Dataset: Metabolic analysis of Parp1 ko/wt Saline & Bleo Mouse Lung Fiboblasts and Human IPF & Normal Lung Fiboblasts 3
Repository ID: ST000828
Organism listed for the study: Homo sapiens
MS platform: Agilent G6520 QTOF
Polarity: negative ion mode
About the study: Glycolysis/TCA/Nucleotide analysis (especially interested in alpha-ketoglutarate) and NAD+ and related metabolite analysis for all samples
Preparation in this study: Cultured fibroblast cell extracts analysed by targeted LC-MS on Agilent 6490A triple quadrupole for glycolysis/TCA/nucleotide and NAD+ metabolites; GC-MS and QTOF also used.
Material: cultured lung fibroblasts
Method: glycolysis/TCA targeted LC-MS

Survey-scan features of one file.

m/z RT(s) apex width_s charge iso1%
487.283 1451 7.4e2 26 - -
337.895 1451 7.1e2 28 - -
176.982 1451 4.8e2 9 - -
143.106 1452 7.9e2 10 - -
260.916 1453 7.8e2 11 - -
212.929 1453 5.3e2 21 - -
1080.008 1454 8.5e2 76 - -
364.890 1455 7.2e2 24 - -
94.980 1455 5.4e2 31 - -
318.889 1456 4.6e2 5 - -
329.920 1458 9.9e2 22 - -
130.086 1458 8.2e2 17 - -
194.942 1458 4.8e2 10 - -
171.137 1458 4.8e2 8 - -
331.917 1459 9.5e2 174 - -
474.838 1460 7.1e2 25 - -
255.822 1460 5.5e2 37 - -
121.030 1460 5.5e2 51 - -
214.914 1461 5.5e2 25 - -
257.820 1461 4.7e2 23 - -
364.883 1461 4.6e2 8 - -
171.103 1462 5.4e2 13 - -
983.989 1463 9.9e2 9 - -
223.022 1463 6.7e2 13 - -
116.966 1463 6.0e2 9 - -
241.216 1463 6.0e2 30 - -
882.013 1463 5.4e2 10 - -
380.900 1463 5.1e2 13 - -
909.055 1463 4.9e2 112 - -
260.918 1464 8.1e2 14 - -
306.070 1464 4.9e2 10 - -
380.906 1465 8.3e2 61 - -
248.973 1466 5.4e2 15 - -
208.072 1467 6.8e2 13 - -
115.075 1467 6.1e2 47 - -
982.458 1467 6.0e2 8 - -
272.883 1468 8.2e2 59 - -
287.912 1468 5.6e2 5 - -
214.911 1468 5.1e2 11 - -
248.044 1468 4.8e2 6 - -
176.981 1470 5.6e2 17 - -
263.053 1470 4.9e2 20 - -
209.064 1470 4.6e2 21 - -
338.897 1471 9.0e2 47 - -
196.904 1472 4.4e2 12 - -
257.817 1473 5.2e2 11 - -
248.971 1474 5.9e2 27 - -
143.106 1474 5.8e2 14 - -
395.864 1474 4.4e2 17 - -
313.909 1475 9.3e2 36 - -
248.045 1475 6.4e2 13 - -
173.076 1475 5.9e2 38 - -
214.915 1475 5.1e2 11 - -
150.940 1475 4.6e2 10 - -
171.135 1476 5.1e2 13 - -
121.031 1478 5.9e2 53 - -
235.177 1478 4.4e2 20 - -
1063.020 1479 8.4e2 109 - -
299.006 1479 5.5e2 26 - -
259.020 1479 4.7e2 12 - -
755.982 1480 8.9e2 45 - -
284.265 1481 8.4e2 22 - -
211.929 1481 4.8e2 20 - -
329.920 1482 8.3e2 60 - -
208.068 1482 8.1e2 19 - -
287.910 1482 7.4e2 13 - -
152.938 1483 6.8e2 23 - -
978.978 1484 5.9e2 40 - -
1007.998 1485 6.2e2 126 - -
194.907 1486 8.9e2 38 - -
856.969 1486 5.3e2 7 - -
186.973 1487 7.1e2 34 - -
285.049 1487 6.4e2 7 - -
581.958 1487 5.5e2 26 - -
996.273 1488 6.7e2 9 - -
487.282 1488 5.9e2 12 - -
230.913 1488 5.4e2 10 - -
214.913 1489 5.7e2 17 - -
693.966 1489 4.8e2 9 - -
171.138 1489 4.7e2 14 - -
335.903 1490 9.1e2 26 - -
310.900 1491 7.0e2 18 - -
198.957 1491 4.9e2 16 - -
311.911 1492 9.2e2 18 - -
116.968 1492 6.9e2 22 - -
191.017 1492 6.1e2 7 - -
171.133 1492 5.3e2 10 - -
260.919 1493 9.6e2 8 - -
256.238 1493 8.8e2 8 - -
882.026 1493 5.8e2 24 - -
115.074 1494 5.8e2 18 - -
152.937 1494 4.7e2 8 - -
338.893 1495 6.3e2 12 - -
191.021 1496 6.3e2 10 - -
212.928 1496 5.5e2 9 - -
287.907 1497 5.8e2 16 - -
197.804 1497 4.5e2 11 - -
272.887 1499 5.2e2 10 - -
176.979 1499 4.6e2 12 - -
281.247 1500 7.2e2 18 - -
1005.974 1500 6.4e2 14 - -
487.290 1500 5.9e2 14 - -
134.893 1501 7.2e2 63 - -
285.045 1501 5.3e2 19 - -
338.899 1502 6.5e2 7 - -
313.906 1503 9.0e2 26 - -
364.886 1503 6.1e2 42 - -
248.044 1504 5.5e2 15 - -
260.918 1505 7.3e2 15 - -
130.087 1505 4.9e2 15 - -
372.968 1505 4.4e2 6 - -
338.896 1506 7.2e2 18 - -
287.911 1506 7.1e2 65 - -
272.881 1507 8.1e2 30 - -
989.011 1507 5.1e2 7 - -
176.985 1507 5.0e2 7 - -
192.959 1507 4.9e2 17 - -
173.077 1509 6.6e2 43 - -
1080.014 1509 6.1e2 15 - -
137.935 1509 4.8e2 29 - -
882.022 1510 6.4e2 14 - -
397.860 1510 5.9e2 13 - -
257.818 1510 5.5e2 67 - -
191.018 1511 8.0e2 16 - -
325.012 1511 4.4e2 6 - -
311.911 1512 6.3e2 9 - -
223.018 1512 5.6e2 14 - -
310.902 1514 7.1e2 64 - -
306.075 1514 7.1e2 57 - -
134.894 1514 5.4e2 23 - -
253.018 1514 4.4e2 5 - -
116.967 1515 8.2e2 14 - -
996.289 1515 7.7e2 11 - -
693.970 1515 5.7e2 25 - -
909.051 1515 4.8e2 9 - -
186.971 1516 8.8e2 23 - -
211.927 1516 4.6e2 8 - -
856.978 1517 6.9e2 22 - -
260.921 1518 6.6e2 5 - -
487.288 1519 6.0e2 21 - -
284.266 1520 6.1e2 35 - -
115.075 1520 5.9e2 35 - -
176.985 1520 5.6e2 9 - -
219.844 1521 5.1e2 18 - -
909.061 1522 6.9e2 20 - -
212.929 1522 5.9e2 11 - -
364.892 1522 4.4e2 15 - -
248.040 1524 4.6e2 15 - -
241.215 1525 7.2e2 53 - -
211.930 1525 5.2e2 10 - -
223.021 1526 4.4e2 12 - -
1005.970 1527 8.0e2 50 - -
1046.013 1527 5.2e2 6 - -
856.972 1528 7.1e2 10 - -
227.201 1528 5.5e2 36 - -
311.906 1529 9.9e2 16 - -
121.034 1529 5.4e2 8 - -
305.019 1529 4.9e2 9 - -
983.403 1529 4.7e2 7 - -
940.002 1529 4.5e2 34 - -
177.039 1530 6.8e2 54 - -
276.931 1531 7.3e2 5 - -
755.988 1534 7.3e2 25 - -
211.933 1534 5.0e2 6 - -
176.980 1534 4.4e2 12 - -
255.820 1535 4.7e2 9 - -
299.002 1536 6.2e2 60 - -
263.052 1538 6.7e2 28 - -
1007.999 1538 6.0e2 26 - -
581.950 1538 5.3e2 10 - -
474.839 1539 6.2e2 48 - -
143.110 1539 5.7e2 10 - -
325.019 1539 5.1e2 7 - -
209.065 1541 4.9e2 22 - -
241.215 1542 7.4e2 10 - -
209.061 1544 4.9e2 10 - -
171.134 1545 4.8e2 12 - -
329.922 1546 8.6e2 45 - -
121.032 1546 5.1e2 21 - -
487.284 1547 6.1e2 37 - -
193.054 1548 9.4e2 97 - -
116.969 1548 7.1e2 21 - -
1010.023 1548 6.3e2 131 - -
241.218 1548 6.2e2 9 - -
211.931 1548 5.2e2 21 - -
219.843 1548 4.8e2 22 - -
192.956 1548 4.4e2 22 - -
223.020 1548 4.3e2 13 - -
281.246 1549 6.9e2 23 - -
305.023 1549 4.9e2 16 - -
755.983 1550 7.7e2 91 - -
331.917 1551 9.4e2 75 - -
143.107 1551 6.1e2 65 - -
272.884 1552 6.2e2 20 - -
581.956 1552 5.7e2 72 - -
212.933 1552 5.2e2 28 - -
130.086 1553 5.2e2 45 - -
364.891 1554 6.9e2 22 - -
272.880 1554 6.3e2 10 - -
440.871 1555 7.0e2 38 - -
